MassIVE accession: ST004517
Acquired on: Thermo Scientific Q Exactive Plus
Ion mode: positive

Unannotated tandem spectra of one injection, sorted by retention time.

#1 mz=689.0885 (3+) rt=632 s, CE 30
177.1119[94.48%]
199.1256[21.56%]
221.1385[47.61%]
229.6520[19.42%]
243.1512[20.50%]
251.6646[20.91%]
683.4142[37.08%]
683.7479[39.40%]
684.0818[27.34%]
689.0898[100.00%]

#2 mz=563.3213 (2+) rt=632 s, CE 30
87.0440[12.06%]
89.0596[58.84%]
110.0361[13.46%]
133.0856[35.94%]
149.0231[25.32%]
177.1118[12.01%]
193.0492[100.00%]
237.0755[88.28%]
238.0790[8.03%]
554.8082[9.56%]

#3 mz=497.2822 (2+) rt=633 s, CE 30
87.0441[12.89%]
88.0231[14.00%]
89.0597[67.72%]
110.0361[100.00%]
133.0857[39.23%]
193.0493[22.31%]
281.1018[23.97%]
325.1281[17.59%]
369.1544[12.39%]
480.2576[12.85%]

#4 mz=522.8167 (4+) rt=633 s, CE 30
146.0937[21.58%]
155.0991[29.25%]
164.1041[12.13%]
168.1067[14.56%]
175.0963[12.44%]
177.1121[100.00%]
199.1253[39.09%]
221.1384[46.29%]
237.0762[14.79%]
243.1522[13.48%]

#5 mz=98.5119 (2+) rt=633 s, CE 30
55.0549[10.99%]
57.9354[15.48%]
67.9326[15.79%]
67.9365[33.40%]
70.0654[15.60%]
72.9376[13.02%]
79.0545[26.24%]
81.0700[100.00%]
87.0041[18.88%]
113.9637[10.63%]

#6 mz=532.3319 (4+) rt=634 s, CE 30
155.0988[18.23%]
175.0960[14.47%]
177.1119[100.00%]
193.0492[24.68%]
199.1249[32.06%]
221.1383[57.23%]
237.0756[48.68%]
243.1512[19.68%]
265.1643[14.89%]
281.1020[28.37%]

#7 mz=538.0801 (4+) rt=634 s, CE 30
155.0988[28.86%]
164.1042[8.18%]
168.1066[13.54%]
177.1119[100.00%]
199.1250[45.56%]
221.1383[61.18%]
221.6396[11.44%]
243.1513[28.98%]
265.1643[18.32%]
283.1748[11.76%]

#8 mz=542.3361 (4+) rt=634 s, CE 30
155.0988[21.61%]
177.1119[100.00%]
199.1250[41.02%]
221.1383[68.95%]
229.6515[14.69%]
237.0756[16.88%]
243.1512[31.13%]
251.6644[12.54%]
265.1642[22.23%]
283.1751[10.96%]

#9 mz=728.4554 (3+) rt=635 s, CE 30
177.1118[100.00%]
199.1254[30.08%]
221.1383[58.01%]
229.6514[28.32%]
243.1520[25.73%]
251.6644[30.03%]
273.6773[22.40%]
722.7800[43.43%]
723.1155[50.34%]
728.4562[61.33%]

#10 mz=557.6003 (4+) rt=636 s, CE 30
155.0990[19.85%]
177.1121[100.00%]
199.1252[41.92%]
207.6388[13.29%]
221.1384[66.85%]
229.6517[20.87%]
243.1517[32.57%]
251.6647[19.90%]
265.1645[20.01%]
273.6774[13.64%]

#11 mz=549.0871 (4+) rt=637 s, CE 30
155.0989[33.50%]
168.1069[14.56%]
177.1120[100.00%]
193.0495[12.79%]
199.1251[50.15%]
221.1384[64.36%]
221.6400[11.38%]
237.0757[24.22%]
243.1515[29.52%]
265.1643[18.26%]

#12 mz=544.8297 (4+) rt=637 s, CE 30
155.0989[28.32%]
168.1067[14.90%]
175.0963[9.59%]
177.1120[100.00%]
199.1251[38.50%]
221.1383[44.24%]
243.1514[14.32%]
265.1642[11.44%]
283.1746[11.78%]
327.2014[8.40%]

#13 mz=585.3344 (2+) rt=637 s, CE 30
87.0441[14.64%]
89.0597[60.55%]
110.0361[19.68%]
133.0857[39.79%]
149.0233[26.12%]
177.1119[12.44%]
193.0494[96.00%]
237.0756[100.00%]
576.8222[9.01%]
916.5699[9.05%]

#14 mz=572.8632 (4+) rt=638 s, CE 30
177.1120[100.00%]
199.1251[40.55%]
221.1383[67.24%]
229.6518[22.20%]
243.1514[22.22%]
251.6649[20.46%]
265.1645[15.97%]
270.8399[16.81%]
273.6779[17.04%]
564.6024[16.27%]

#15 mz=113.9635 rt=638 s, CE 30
57.2257[94.14%]
57.2805[85.45%]
89.7642[100.00%]

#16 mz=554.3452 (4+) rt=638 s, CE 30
155.0990[17.31%]
177.1121[100.00%]
193.0495[21.44%]
199.1252[30.96%]
221.1384[53.52%]
229.6519[17.36%]
237.0757[43.51%]
243.1515[21.28%]
265.1646[15.06%]
281.1017[19.18%]

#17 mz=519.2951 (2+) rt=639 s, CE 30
73.0288[15.58%]
87.0440[22.81%]
88.0231[16.71%]
89.0597[90.48%]
110.0361[100.00%]
133.0857[47.78%]
177.1120[16.49%]
193.0494[26.27%]
281.1019[24.32%]
325.1281[18.23%]

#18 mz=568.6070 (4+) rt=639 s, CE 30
177.1120[64.40%]
193.0494[30.59%]
199.1251[27.27%]
221.1384[38.16%]
229.6518[13.56%]
237.0757[100.00%]
238.0791[13.44%]
243.1514[15.50%]
251.6645[12.65%]
265.1643[11.09%]

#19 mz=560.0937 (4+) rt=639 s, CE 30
155.0990[25.34%]
168.1066[13.04%]
177.1120[100.00%]
199.1252[49.24%]
199.6271[9.50%]
221.1384[64.84%]
221.6402[11.77%]
243.1515[25.98%]
265.1639[16.94%]
283.1748[13.28%]

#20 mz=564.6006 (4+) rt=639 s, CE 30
155.0989[23.88%]
175.0965[10.33%]
177.1120[100.00%]
199.1251[43.70%]
207.6386[10.41%]
221.1385[66.36%]
229.6518[18.20%]
243.1514[31.27%]
251.6646[13.73%]
265.1644[20.08%]

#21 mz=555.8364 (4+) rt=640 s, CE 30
155.0988[28.81%]
168.1066[18.62%]
175.0962[11.05%]
177.1119[100.00%]
199.1250[44.21%]
221.1382[47.41%]
237.0753[9.60%]
243.1513[13.10%]
265.1643[10.52%]
283.1747[13.99%]

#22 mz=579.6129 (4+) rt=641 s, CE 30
177.1120[100.00%]
199.1250[40.14%]
207.6384[12.02%]
221.1384[58.20%]
229.6516[18.33%]
243.1511[31.81%]
251.6645[15.09%]
265.1645[16.00%]
283.1744[13.73%]
285.5152[12.72%]

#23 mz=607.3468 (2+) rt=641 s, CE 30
87.0440[11.51%]
89.0596[51.71%]
110.0361[14.87%]
133.0856[38.38%]
149.0231[24.18%]
177.1117[13.51%]
193.0492[100.00%]
237.0755[86.57%]
598.8344[10.27%]
607.3485[8.43%]

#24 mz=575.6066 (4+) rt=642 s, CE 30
177.1119[100.00%]
199.1250[39.72%]
207.6383[11.54%]
221.1383[65.23%]
229.6514[16.03%]
237.0754[12.21%]
243.1512[29.88%]
251.6642[16.81%]
265.1645[19.62%]
273.6773[11.57%]

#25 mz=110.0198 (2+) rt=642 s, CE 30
58.8500[27.29%]
67.8662[71.44%]
67.8703[100.00%]
73.8401[20.34%]
84.6382[19.14%]
91.0830[20.76%]
97.4220[86.72%]
107.4296[19.24%]
112.5093[23.00%]

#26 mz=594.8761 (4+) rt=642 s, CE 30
177.1119[100.00%]
199.1250[32.79%]
207.6384[14.84%]
221.1382[57.81%]
229.6514[20.03%]
243.1511[23.88%]
251.6644[20.23%]
265.1641[17.15%]
273.6776[14.12%]
590.8718[14.17%]

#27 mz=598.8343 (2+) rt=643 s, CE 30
87.0440[11.47%]
89.0596[49.49%]
110.0361[18.30%]
133.0857[29.44%]
149.0232[14.09%]
177.1119[12.67%]
193.0492[37.65%]
221.1382[6.61%]
237.0755[100.00%]
238.0789[8.18%]

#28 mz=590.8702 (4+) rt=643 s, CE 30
177.1119[54.79%]
193.0493[27.76%]
199.1251[20.94%]
221.1383[32.18%]
229.6516[10.66%]
237.0755[100.00%]
238.0788[13.24%]
243.1514[15.33%]
251.6642[11.41%]
343.1651[12.41%]

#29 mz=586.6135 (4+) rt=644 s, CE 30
177.1120[100.00%]
199.1251[41.97%]
207.6384[12.42%]
221.1384[67.04%]
229.6518[17.71%]
243.1512[29.37%]
251.6643[14.61%]
265.1643[19.93%]
273.6780[12.78%]
283.1748[12.74%]

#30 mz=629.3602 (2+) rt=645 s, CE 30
87.0440[12.27%]
89.0596[55.52%]
110.0360[18.87%]
133.0856[38.57%]
149.0231[24.28%]
177.1118[14.87%]
193.0492[100.00%]
237.0754[98.34%]
620.8471[10.38%]
629.3607[13.09%]

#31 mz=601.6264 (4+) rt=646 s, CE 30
177.1119[100.00%]
199.1250[41.65%]
207.6392[14.36%]
221.1384[66.31%]
229.6517[19.32%]
243.1512[32.50%]
251.6645[21.68%]
265.1643[19.69%]
270.8395[14.82%]
273.6778[19.01%]

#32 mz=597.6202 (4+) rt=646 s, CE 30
168.1066[12.31%]
177.1121[100.00%]
199.1252[44.73%]
207.6386[12.13%]
221.1385[66.26%]
229.6517[18.74%]
237.0757[17.48%]
243.1514[33.35%]
251.6649[19.64%]
265.1645[21.01%]

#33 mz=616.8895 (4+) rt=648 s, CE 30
177.1120[100.00%]
199.1250[38.75%]
221.1384[61.38%]
229.6516[24.65%]
243.1513[23.80%]
251.6643[24.85%]
273.6776[19.60%]
608.6271[19.09%]
612.6338[19.26%]
612.8840[29.76%]

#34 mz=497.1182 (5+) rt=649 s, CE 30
177.1120[100.00%]
199.1252[43.09%]
221.1383[61.13%]
229.6517[21.25%]
243.1513[28.15%]
251.6647[16.46%]
265.1646[20.52%]
270.8404[14.47%]
295.6911[13.70%]
300.1907[14.25%]

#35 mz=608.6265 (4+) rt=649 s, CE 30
177.1119[100.00%]
180.1017[64.75%]
199.1250[36.65%]
221.1383[61.28%]
229.6515[16.08%]
243.1513[27.76%]
251.6645[17.61%]
265.1642[18.75%]
303.1702[49.83%]
484.2438[29.49%]

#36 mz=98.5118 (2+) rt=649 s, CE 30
55.0548[9.93%]
57.9353[16.33%]
67.8545[18.04%]
67.8584[41.17%]
70.0656[16.05%]
72.9376[22.68%]
79.0544[31.64%]
81.0701[100.00%]
97.0093[10.74%]
113.9638[10.27%]

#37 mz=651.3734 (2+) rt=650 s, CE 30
110.0361[19.71%]
133.0858[34.50%]
149.0233[19.67%]
177.1120[12.56%]
193.0494[75.39%]
237.0757[100.00%]
238.0791[7.81%]
281.1019[8.80%]
642.8610[10.25%]
651.3747[15.58%]

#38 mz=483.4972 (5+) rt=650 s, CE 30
168.1067[16.35%]
177.1122[100.00%]
190.1196[8.64%]
199.1252[42.92%]
221.1384[56.64%]
221.6398[11.16%]
243.1513[20.61%]
265.1644[15.77%]
283.1752[11.93%]
309.1909[9.52%]

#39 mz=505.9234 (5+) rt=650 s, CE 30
177.1120[100.00%]
199.1252[32.03%]
207.0653[62.94%]
221.1385[60.35%]
229.6514[20.25%]
243.1514[24.12%]
251.6639[13.40%]
265.1643[17.50%]
273.6773[11.56%]
489.2326[16.41%]

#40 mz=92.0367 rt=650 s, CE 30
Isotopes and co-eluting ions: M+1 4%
51.1540[21.19%]
52.0187[100.00%]
68.6198[51.56%]
89.0017[32.79%]

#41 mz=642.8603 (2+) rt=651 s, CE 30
89.0596[44.04%]
110.0361[21.92%]
133.0857[34.67%]
149.0232[15.08%]
177.1119[11.96%]
193.0493[43.16%]
221.1381[5.73%]
237.0755[100.00%]
238.0787[8.51%]
281.1018[7.62%]

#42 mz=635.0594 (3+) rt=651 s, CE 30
133.0857[100.00%]
149.0233[16.22%]
177.1120[51.12%]
193.0494[42.55%]
199.1252[14.89%]
221.1384[27.54%]
237.0756[99.17%]
238.0792[26.17%]
243.1512[10.88%]
251.6638[12.73%]

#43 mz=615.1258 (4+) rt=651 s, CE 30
175.0964[10.56%]
177.1119[100.00%]
193.0493[13.40%]
199.1250[44.87%]
221.1383[64.94%]
221.6402[10.08%]
229.6515[11.36%]
237.0757[31.62%]
243.1512[26.07%]
265.1642[22.91%]

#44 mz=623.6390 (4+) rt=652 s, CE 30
177.1119[100.00%]
199.1250[37.06%]
207.6388[14.05%]
221.1383[71.29%]
229.6517[26.56%]
243.1513[26.56%]
251.6645[25.54%]
265.1643[21.15%]
273.6774[14.09%]
283.1753[13.75%]

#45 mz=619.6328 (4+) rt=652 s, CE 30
177.1119[100.00%]
193.0494[15.64%]
199.1251[34.72%]
221.1383[55.66%]
229.6513[19.62%]
237.0757[26.46%]
243.1514[23.33%]
251.6641[12.62%]
265.1644[19.29%]
616.1306[13.34%]

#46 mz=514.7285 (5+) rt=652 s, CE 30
177.1121[100.00%]
199.1252[44.43%]
207.6384[14.28%]
221.1385[67.63%]
229.6520[17.81%]
243.1516[22.60%]
251.6646[20.00%]
265.1643[14.77%]
270.8397[14.39%]
300.1914[12.47%]

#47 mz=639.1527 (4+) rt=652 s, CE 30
177.1121[100.00%]
199.1252[32.08%]
221.1386[60.69%]
229.6517[24.58%]
243.1514[21.37%]
251.6648[23.39%]
630.6405[19.74%]
634.6477[21.04%]
634.8980[45.26%]
635.1487[21.04%]

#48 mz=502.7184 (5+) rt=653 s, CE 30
175.0963[13.22%]
177.1119[100.00%]
199.1247[41.97%]
221.1382[69.48%]
229.6517[12.92%]
243.1519[29.66%]
251.6644[12.61%]
265.1652[14.23%]
273.6770[12.21%]
285.5146[10.42%]

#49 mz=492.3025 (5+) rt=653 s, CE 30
177.1119[99.50%]
199.1252[36.57%]
221.1383[59.40%]
243.1517[22.80%]
265.1643[17.19%]
385.3008[19.94%]
414.3260[19.13%]
431.3327[16.09%]
432.3372[100.00%]
474.3497[13.16%]

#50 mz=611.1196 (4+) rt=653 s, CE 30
168.1069[16.05%]
175.0964[13.11%]
177.1119[100.00%]
180.1016[15.93%]
190.1196[11.50%]
199.1251[37.18%]
221.1384[49.54%]
243.1510[18.90%]
265.1649[15.50%]
283.1742[11.80%]

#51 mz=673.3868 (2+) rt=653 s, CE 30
110.0361[19.24%]
133.0857[42.07%]
149.0232[26.90%]
177.1119[15.92%]
193.0493[100.00%]
237.0756[98.54%]
238.0791[8.94%]
281.1017[9.15%]
664.8739[12.74%]
673.3871[24.89%]

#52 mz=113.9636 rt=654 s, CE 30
51.6955[10.28%]
55.4591[10.63%]
61.7911[10.44%]
67.8411[100.00%]
70.7809[10.68%]
80.5853[11.53%]
83.2735[10.27%]
88.3818[11.06%]
97.4225[60.11%]

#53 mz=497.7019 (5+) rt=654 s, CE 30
175.0961[8.60%]
177.1119[100.00%]
178.1149[7.35%]
199.1250[43.04%]
221.1384[45.51%]
243.1514[11.71%]
265.1650[7.53%]
283.1750[12.08%]
327.2011[7.17%]
415.2543[8.41%]

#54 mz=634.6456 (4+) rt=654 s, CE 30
177.1119[100.00%]
193.0496[20.28%]
199.1250[34.57%]
221.1383[54.39%]
229.6518[19.08%]
237.0755[40.53%]
243.1513[24.94%]
251.6642[20.51%]
265.1648[15.03%]
281.1017[24.18%]

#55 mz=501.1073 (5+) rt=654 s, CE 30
175.0958[10.28%]
177.1119[100.00%]
190.1193[9.19%]
199.1249[42.70%]
199.6265[9.25%]
221.1384[50.98%]
221.6401[7.84%]
243.1512[24.84%]
265.1647[15.75%]
283.1750[10.36%]

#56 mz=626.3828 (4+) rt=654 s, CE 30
175.0961[12.43%]
177.1120[100.00%]
190.1197[8.81%]
199.1252[49.19%]
221.1384[65.14%]
221.6403[10.91%]
243.1512[31.40%]
265.1642[16.99%]
283.1745[14.29%]
309.1906[8.92%]

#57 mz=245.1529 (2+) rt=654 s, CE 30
57.0704[45.75%]
58.9955[19.97%]
60.0813[23.32%]
71.0859[19.81%]
85.0284[100.00%]
86.9898[23.63%]
88.0392[42.09%]
162.1122[35.56%]
199.1511[19.82%]
312.2164[31.76%]

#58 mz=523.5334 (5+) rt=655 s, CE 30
199.1250[69.92%]
207.6387[23.08%]
221.1383[100.00%]
229.6514[27.73%]
243.1513[39.18%]
251.6643[31.64%]
265.1644[28.12%]
270.8396[20.34%]
273.6776[22.78%]
300.1905[22.53%]

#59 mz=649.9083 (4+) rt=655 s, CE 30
199.1249[58.54%]
221.1383[100.00%]
229.6517[42.60%]
237.0755[31.23%]
243.1512[37.79%]
251.6646[37.74%]
273.6772[29.64%]
645.6541[37.79%]
645.9037[75.24%]
646.1539[35.77%]

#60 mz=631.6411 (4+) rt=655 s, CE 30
177.1118[100.00%]
199.1249[29.79%]
221.1383[52.93%]
229.6514[19.92%]
243.1515[21.06%]
251.6644[18.60%]
627.1370[24.30%]
627.3848[35.84%]
627.6357[18.08%]
631.6418[27.42%]

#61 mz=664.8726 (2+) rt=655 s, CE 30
110.0360[19.56%]
133.0857[47.12%]
149.0232[13.09%]
177.1119[19.46%]
193.0493[31.54%]
221.1384[9.57%]
237.0755[100.00%]
238.0788[7.46%]
281.1014[10.66%]
1092.6672[6.02%]

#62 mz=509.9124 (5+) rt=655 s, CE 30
175.0960[9.00%]
177.1119[100.00%]
190.1194[8.64%]
199.1250[38.62%]
221.1384[56.25%]
221.6399[10.72%]
243.1514[21.22%]
265.1640[16.49%]
283.1750[12.74%]
327.2011[9.17%]

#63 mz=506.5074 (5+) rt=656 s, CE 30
175.0967[8.07%]
177.1120[100.00%]
199.1251[33.67%]
199.6269[7.79%]
207.0651[33.86%]
221.1385[41.58%]
243.1514[13.23%]
265.1642[10.94%]
283.1753[12.47%]
327.2010[9.23%]

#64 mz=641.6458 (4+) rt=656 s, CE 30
177.1120[100.00%]
180.1017[26.98%]
199.1250[36.74%]
221.1384[69.97%]
229.6520[21.50%]
237.0758[24.78%]
243.1514[31.79%]
251.6646[21.72%]
265.1645[18.41%]
303.1707[22.67%]

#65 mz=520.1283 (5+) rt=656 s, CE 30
199.1252[63.87%]
221.1385[100.00%]
229.6512[30.03%]
243.1514[46.88%]
251.6649[21.29%]
265.0705[26.78%]
265.1641[28.00%]
270.8401[22.09%]
283.1744[17.36%]
295.6908[16.58%]

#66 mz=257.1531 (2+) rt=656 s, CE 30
60.0813[27.27%]
69.0703[25.20%]
81.0701[31.05%]
85.0285[100.00%]
88.0393[38.99%]
95.0855[26.12%]
147.5886[27.76%]
154.5964[26.78%]
162.1126[50.78%]
168.6119[20.17%]

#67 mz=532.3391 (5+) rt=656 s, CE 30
199.1251[63.23%]
221.1385[100.00%]
229.6521[22.68%]
243.1515[46.00%]
251.6644[24.66%]
265.1645[24.37%]
273.6777[18.38%]
283.1755[19.06%]
285.5161[19.69%]
300.1908[19.52%]

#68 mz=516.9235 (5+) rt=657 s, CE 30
199.1249[65.67%]
221.1385[100.00%]
221.6399[19.95%]
229.6524[20.81%]
237.0758[19.48%]
243.1518[35.82%]
251.6645[26.05%]
265.1640[34.96%]
270.8400[21.62%]
285.5160[20.18%]

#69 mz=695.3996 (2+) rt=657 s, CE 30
110.0361[19.25%]
133.0858[34.08%]
149.0233[18.35%]
177.1120[12.16%]
193.0494[63.18%]
237.0757[100.00%]
238.0792[9.03%]
281.1019[8.65%]
686.8876[11.22%]
695.4009[23.67%]

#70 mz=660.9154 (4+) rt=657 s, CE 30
199.1250[56.74%]
221.1383[100.00%]
229.6515[37.67%]
243.1513[32.37%]
251.6646[33.28%]
273.6778[31.30%]
656.6614[44.26%]
656.9105[66.46%]
657.1597[46.02%]
660.9193[32.10%]

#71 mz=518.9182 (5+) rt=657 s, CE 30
178.1156[13.39%]
190.1200[14.67%]
199.1252[72.46%]
199.6271[17.77%]
221.1385[100.00%]
221.6404[17.79%]
243.1515[49.37%]
265.1643[28.83%]
283.1753[20.92%]
371.2281[12.57%]

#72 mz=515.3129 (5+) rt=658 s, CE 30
177.1121[100.00%]
177.6138[7.20%]
190.1197[7.76%]
199.1252[43.85%]
221.1385[43.70%]
221.6396[7.11%]
243.1516[14.86%]
265.1641[11.17%]
283.1752[13.10%]
327.2015[9.24%]

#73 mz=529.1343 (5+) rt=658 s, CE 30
199.1253[68.46%]
207.6389[18.57%]
221.1385[100.00%]
221.6404[18.96%]
229.6517[29.49%]
243.1513[38.77%]
251.6648[36.16%]
265.1642[28.49%]
270.8401[19.09%]
273.6778[21.09%]

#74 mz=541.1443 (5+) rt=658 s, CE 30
199.1252[66.89%]
221.1386[100.00%]
229.6519[30.42%]
243.1513[39.72%]
251.6646[33.01%]
265.1651[25.37%]
273.6778[21.20%]
283.1755[18.73%]
285.5157[18.71%]
295.6907[20.08%]

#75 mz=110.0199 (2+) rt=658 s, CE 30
55.9329[14.67%]
58.6196[16.99%]
64.0015[12.68%]
67.9645[100.00%]
92.2203[19.14%]
97.4229[59.77%]
175.7241[14.31%]
211.5494[16.26%]

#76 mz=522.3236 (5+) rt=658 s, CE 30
199.1251[64.01%]
221.1383[100.00%]
229.6519[17.96%]
243.1514[46.70%]
243.6524[17.49%]
251.6637[17.14%]
265.1640[29.32%]
270.8404[14.98%]
283.1734[17.16%]
327.2006[16.39%]

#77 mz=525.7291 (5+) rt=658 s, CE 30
199.1251[62.30%]
199.6264[17.35%]
207.6384[20.47%]
221.1384[100.00%]
221.6398[21.57%]
229.6518[26.81%]
243.1517[49.02%]
251.6644[28.22%]
265.1648[27.64%]
283.1740[16.86%]

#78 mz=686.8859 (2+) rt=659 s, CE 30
110.0361[24.04%]
133.0857[34.91%]
149.0233[12.87%]
177.1120[11.55%]
193.0493[35.91%]
221.1383[5.70%]
237.0756[100.00%]
238.0790[7.60%]
281.1017[11.52%]
1136.7018[4.99%]

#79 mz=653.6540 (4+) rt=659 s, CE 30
199.1251[59.96%]
221.1382[100.00%]
229.6518[41.94%]
243.1512[35.99%]
251.6644[37.45%]
273.6779[25.90%]
649.1509[39.11%]
649.3978[78.08%]
649.6495[45.41%]
653.6552[61.13%]

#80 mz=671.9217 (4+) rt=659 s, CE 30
199.1251[55.27%]
221.1383[100.00%]
229.6515[41.67%]
237.0754[36.77%]
243.1512[36.89%]
251.6646[37.94%]
667.6672[67.63%]
667.9163[90.58%]
668.1669[58.25%]
671.9252[38.96%]

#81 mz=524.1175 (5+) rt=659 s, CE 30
190.1202[17.02%]
199.1251[89.75%]
199.6265[18.13%]
221.1383[100.00%]
221.6402[14.32%]
243.1512[34.25%]
265.1640[23.62%]
283.1747[24.19%]
327.2014[20.08%]
415.2547[13.62%]

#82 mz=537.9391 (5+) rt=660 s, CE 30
199.1251[67.43%]
221.1383[100.00%]
229.6519[32.62%]
243.1513[47.73%]
251.6642[27.20%]
256.1640[16.49%]
265.1647[32.96%]
273.6774[21.26%]
283.1751[21.72%]
295.6903[19.95%]

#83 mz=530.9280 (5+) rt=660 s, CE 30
199.1253[63.23%]
221.1385[100.00%]
221.6406[14.49%]
229.6519[23.97%]
243.1515[40.11%]
251.6651[20.21%]
265.1654[28.42%]
283.1747[17.44%]
285.5155[15.09%]
327.2002[13.38%]

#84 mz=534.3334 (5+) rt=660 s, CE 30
199.1254[60.69%]
207.6386[17.36%]
221.1385[100.00%]
221.6398[17.44%]
229.6517[30.47%]
237.0768[16.91%]
243.1515[39.45%]
251.6640[20.62%]
265.1643[26.46%]
273.6786[18.04%]

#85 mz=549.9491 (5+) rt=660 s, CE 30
199.1253[40.67%]
207.0653[100.00%]
221.1385[69.14%]
229.6517[18.92%]
243.1513[23.40%]
251.6646[18.80%]
265.1646[19.48%]
273.6777[15.50%]
533.2598[28.37%]
543.3412[23.58%]

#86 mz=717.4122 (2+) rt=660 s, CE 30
110.0361[17.82%]
133.0858[32.08%]
149.0233[18.18%]
177.1120[10.85%]
193.0494[54.44%]
237.0757[100.00%]
238.0789[9.14%]
281.1020[10.39%]
708.9007[7.90%]
717.4139[25.90%]

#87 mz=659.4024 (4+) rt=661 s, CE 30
193.0492[39.97%]
199.1249[76.66%]
221.1384[100.00%]
237.0758[51.46%]
243.1516[43.99%]
265.1652[44.51%]
281.1014[29.32%]
283.1744[24.61%]
650.3546[19.37%]
650.8516[17.14%]

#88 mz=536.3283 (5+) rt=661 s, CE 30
190.1198[15.27%]
199.1251[67.48%]
199.6265[13.87%]
221.1384[100.00%]
221.6401[20.15%]
243.1513[41.77%]
265.1642[33.03%]
283.1744[19.60%]
309.1910[12.27%]
327.2019[12.78%]

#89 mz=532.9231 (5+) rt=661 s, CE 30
199.1250[77.34%]
199.6269[14.16%]
207.0651[56.74%]
221.1383[100.00%]
221.6399[14.94%]
243.1515[31.74%]
265.1644[27.64%]
283.1746[19.21%]
327.2014[16.36%]
371.2276[13.12%]

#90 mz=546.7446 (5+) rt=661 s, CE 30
199.1251[87.21%]
221.1383[100.00%]
229.6518[38.23%]
243.1514[54.00%]
251.6642[25.59%]
265.1641[28.81%]
273.6776[30.57%]
295.6909[23.89%]
300.1911[24.01%]
317.7033[21.79%]

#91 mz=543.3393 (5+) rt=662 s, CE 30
199.1252[61.43%]
221.1386[100.00%]
221.6397[14.73%]
229.6514[32.45%]
243.1514[44.73%]
251.6651[23.72%]
265.1646[26.59%]
273.6777[14.77%]
283.1751[17.49%]
285.5155[15.52%]

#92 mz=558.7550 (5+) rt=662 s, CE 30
199.1252[74.32%]
221.1385[100.00%]
229.6518[37.57%]
243.1516[45.70%]
251.6649[28.66%]
265.1644[29.05%]
285.5159[22.35%]
552.1465[40.14%]
552.3462[28.96%]
555.5512[21.47%]

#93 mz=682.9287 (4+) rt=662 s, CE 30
199.1252[66.02%]
221.1384[100.00%]
229.6519[40.31%]
243.1515[57.18%]
251.6638[41.04%]
265.1642[38.96%]
678.6746[51.37%]
678.9228[81.45%]
679.1761[45.61%]
682.9368[56.49%]

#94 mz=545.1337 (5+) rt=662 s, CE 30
190.1198[16.05%]
199.1250[78.03%]
199.6269[15.73%]
221.1383[100.00%]
221.6397[16.03%]
243.1512[40.58%]
265.1642[28.66%]
283.1745[21.53%]
309.1902[14.25%]
353.2176[11.87%]

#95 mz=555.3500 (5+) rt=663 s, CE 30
199.1249[50.15%]
221.1383[100.00%]
229.6517[30.76%]
243.1513[40.62%]
251.6641[28.34%]
265.1646[29.79%]
273.6774[28.17%]
283.1745[18.64%]
285.5156[19.01%]
295.6906[18.53%]

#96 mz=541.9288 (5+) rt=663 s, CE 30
190.1202[15.38%]
199.1251[75.54%]
199.6269[14.42%]
221.1384[100.00%]
221.6401[13.88%]
243.1515[32.84%]
265.1641[22.67%]
283.1749[19.35%]
327.2016[15.26%]
371.2275[12.68%]

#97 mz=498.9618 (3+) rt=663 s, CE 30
110.0361[14.89%]
133.0856[45.48%]
149.0232[36.11%]
177.1118[17.48%]
193.0493[100.00%]
194.0528[9.53%]
221.1384[9.54%]
237.0755[93.12%]
238.0789[10.18%]
643.4045[6.25%]

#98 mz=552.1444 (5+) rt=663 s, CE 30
199.1251[66.16%]
207.6383[21.28%]
221.1384[100.00%]
229.6516[29.76%]
243.1518[44.43%]
251.6640[19.25%]
265.1641[32.98%]
270.8397[21.53%]
273.6773[19.26%]
283.1744[16.28%]

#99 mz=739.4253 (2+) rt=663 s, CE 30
110.0361[20.30%]
133.0857[32.08%]
149.0232[17.94%]
177.1120[11.29%]
193.0493[51.03%]
237.0755[100.00%]
238.0790[8.43%]
281.1016[10.49%]
730.9144[8.51%]
739.4260[28.32%]

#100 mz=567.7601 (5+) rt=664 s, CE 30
199.1250[61.47%]
221.1383[100.00%]
229.6516[28.83%]
243.1509[34.50%]
251.6643[25.02%]
273.6778[21.51%]
560.7516[23.88%]
560.9510[31.84%]
564.1558[20.78%]
564.3569[25.61%]

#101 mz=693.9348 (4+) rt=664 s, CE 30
193.0492[36.89%]
199.1252[18.84%]
221.1381[44.48%]
237.0756[100.00%]
243.1507[16.24%]
251.6646[18.69%]
281.1021[20.59%]
689.6812[17.50%]
689.9276[32.69%]
693.9426[18.25%]

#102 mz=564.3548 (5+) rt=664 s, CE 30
199.1250[67.38%]
207.6389[19.85%]
221.1383[100.00%]
229.6517[37.26%]
243.1513[42.63%]
251.6646[32.30%]
265.1642[26.64%]
273.6776[23.88%]
285.5151[20.89%]
295.6917[19.59%]

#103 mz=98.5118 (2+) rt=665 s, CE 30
55.0549[11.68%]
57.9354[26.82%]
67.9192[44.16%]
70.0654[14.54%]
72.9375[15.31%]
79.0545[31.60%]
81.0701[100.00%]
87.0037[7.49%]
113.9633[13.62%]
185.1692[7.55%]

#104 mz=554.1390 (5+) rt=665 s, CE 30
190.1195[16.76%]
199.1251[72.02%]
199.6264[16.60%]
221.1384[100.00%]
221.6399[19.31%]
243.1516[46.24%]
265.1643[29.81%]
283.1748[21.00%]
327.2011[14.31%]
371.2266[14.66%]

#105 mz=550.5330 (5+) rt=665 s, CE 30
190.1199[20.09%]
199.1252[77.78%]
199.6269[14.61%]
207.0652[26.07%]
221.1384[100.00%]
221.6402[18.64%]
243.1512[37.45%]
265.1642[25.34%]
283.1748[20.52%]
327.2006[16.94%]

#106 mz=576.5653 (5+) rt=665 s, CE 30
199.1252[59.42%]
221.1385[100.00%]
229.6520[26.78%]
243.1516[35.77%]
251.6647[25.15%]
265.1646[29.17%]
273.6775[24.45%]
569.7570[36.08%]
569.9561[23.65%]
573.3620[18.97%]

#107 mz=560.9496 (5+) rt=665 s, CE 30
199.1251[63.43%]
221.1385[100.00%]
221.6395[15.95%]
229.6520[22.11%]
243.1515[29.71%]
251.6649[24.87%]
265.1650[24.41%]
283.1749[17.60%]
285.5149[16.04%]
309.1911[17.41%]

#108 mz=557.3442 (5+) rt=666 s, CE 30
199.1253[58.94%]
221.1385[100.00%]
221.6403[17.20%]
229.6516[23.34%]
243.1513[38.45%]
251.6639[15.65%]
265.1645[31.91%]
270.8401[16.71%]
273.6768[16.59%]
283.1753[17.90%]

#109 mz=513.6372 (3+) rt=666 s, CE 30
110.0361[17.58%]
133.0858[49.34%]
149.0234[37.13%]
177.1120[19.95%]
193.0495[100.00%]
194.0529[8.98%]
221.1385[9.57%]
237.0757[96.39%]
238.0792[12.34%]
665.4180[6.25%]

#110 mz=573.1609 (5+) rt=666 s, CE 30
199.1252[66.55%]
207.6389[22.44%]
221.1385[100.00%]
229.6516[26.90%]
243.1512[51.56%]
251.6646[41.60%]
265.1648[32.30%]
273.6779[25.51%]
283.1753[18.76%]
300.1912[18.47%]

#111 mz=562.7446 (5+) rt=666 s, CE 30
199.1252[70.21%]
199.6271[14.43%]
221.1385[100.00%]
221.6405[12.05%]
243.1515[41.21%]
251.6645[12.18%]
265.1644[30.52%]
283.1757[13.92%]
309.1913[12.72%]
327.2013[16.06%]

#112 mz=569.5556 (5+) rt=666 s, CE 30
199.1253[54.39%]
221.1385[100.00%]
229.6519[25.81%]
243.1514[39.26%]
251.6650[24.34%]
265.1644[31.79%]
270.8401[18.05%]
273.6779[18.96%]
283.1747[18.79%]
285.5152[16.91%]

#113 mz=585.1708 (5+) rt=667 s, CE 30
221.1384[100.00%]
229.6519[29.25%]
243.1515[34.42%]
251.6648[27.05%]
265.1650[22.84%]
578.3611[30.98%]
578.5620[45.09%]
578.7615[30.91%]
581.7686[25.10%]
581.9669[46.26%]

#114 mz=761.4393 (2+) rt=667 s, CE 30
110.0361[22.29%]
133.0857[32.06%]
149.0232[16.08%]
177.1119[10.48%]
193.0494[42.07%]
237.0756[100.00%]
238.0789[8.50%]
281.1018[16.58%]
752.9271[10.00%]
761.4393[34.74%]

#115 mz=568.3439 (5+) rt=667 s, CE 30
199.1251[75.78%]
199.6267[13.71%]
221.1384[100.00%]
221.6402[14.28%]
243.1516[33.15%]
265.1642[25.15%]
283.1747[19.09%]
309.1911[10.63%]
327.2016[15.30%]
371.2275[10.49%]

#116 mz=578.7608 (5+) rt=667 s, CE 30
199.1251[58.79%]
221.1384[100.00%]
221.6400[18.03%]
229.6519[29.37%]
243.1515[43.53%]
251.6644[20.03%]
265.1645[33.89%]
270.8397[16.61%]
273.6778[18.46%]
285.5156[20.89%]

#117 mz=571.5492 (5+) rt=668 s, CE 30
199.1252[75.83%]
199.6268[14.93%]
221.1384[100.00%]
221.6403[17.59%]
229.6513[13.18%]
243.1513[45.31%]
243.6539[15.01%]
265.1647[35.11%]
283.1755[19.06%]
327.2017[14.81%]

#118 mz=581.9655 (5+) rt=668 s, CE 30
221.1385[100.00%]
221.6404[19.34%]
229.6523[25.17%]
243.1515[45.04%]
251.6649[24.48%]
265.1642[26.76%]
273.6773[21.52%]
285.5154[19.74%]
295.6906[20.59%]
300.1913[18.88%]
